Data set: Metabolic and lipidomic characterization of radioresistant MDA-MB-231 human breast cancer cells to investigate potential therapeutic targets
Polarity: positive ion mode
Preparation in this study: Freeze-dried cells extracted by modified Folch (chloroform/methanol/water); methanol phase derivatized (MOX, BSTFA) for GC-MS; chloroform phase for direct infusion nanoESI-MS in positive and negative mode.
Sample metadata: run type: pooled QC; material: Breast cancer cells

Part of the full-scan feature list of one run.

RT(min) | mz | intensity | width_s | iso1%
1.67 | 793.6 | 1.3e4 | 1 | -
1.67 | 690.4 | 1.2e4 | 2 | -
1.68 | 609.6 | 2.3e4 | 5 | -
1.68 | 775.1 | 2.1e4 | 7 | -
1.68 | 986.0 | 1.9e4 | 2 | -
1.68 | 706.7 | 1.6e4 | 2 | -
1.68 | 676.3 | 1.4e4 | 3 | -
1.68 | 685.7 | 1.4e4 | 5 | -
1.68 | 828.3 | 1.3e4 | 1 | -
1.68 | 1062.5 | 1.3e4 | 3 | -
1.68 | 1029.3 | 1.2e4 | 3 | -
1.68 | 773.3 | 1.2e4 | 1 | -
1.68 | 1156.6 | 1.2e4 | 1 | -
1.68 | 669.4 | 1.1e4 | 2 | -
1.68 | 1028.5 | 1.1e4 | 2 | -
1.68 | 745.5 | 1.1e4 | 2 | -
1.68 | 566.1 | 1.1e4 | 1 | -
1.68 | 731.7 | 1.1e4 | 1 | -
1.68 | 593.6 | 2.1e4 | 6 | -
1.68 | 795.5 | 2.1e4 | 11 | -
1.68 | 774.3 | 2.0e4 | 7 | -
1.68 | 833.5 | 1.9e4 | 6 | -
1.68 | 1020.2 | 1.7e4 | 3 | 68
1.68 | 835.2 | 1.6e4 | 8 | -
1.68 | 1038.5 | 1.6e4 | 10 | -
1.68 | 1042.0 | 1.5e4 | 2 | -
1.68 | 586.2 | 1.3e4 | 7 | -
1.68 | 1056.3 | 1.3e4 | 2 | -
1.68 | 1044.0 | 1.3e4 | 1 | -
1.68 | 984.6 | 1.2e4 | 2 | -
1.68 | 550.7 | 1.1e4 | 2 | -
1.68 | 931.9 | 1.1e4 | 1 | -
1.68 | 945.3 | 1.1e4 | 1 | -
1.68 | 687.1 | 2.4e4 | 1 | -
1.68 | 576.2 | 2.2e4 | 4 | -
1.68 | 811.0 | 1.7e4 | 7 | -
1.68 | 1042.3 | 1.6e4 | 8 | 82
1.68 | 831.4 | 1.6e4 | 3 | -
1.68 | 480.6 | 1.5e4 | 3 | -
1.68 | 581.1 | 1.4e4 | 3 | -
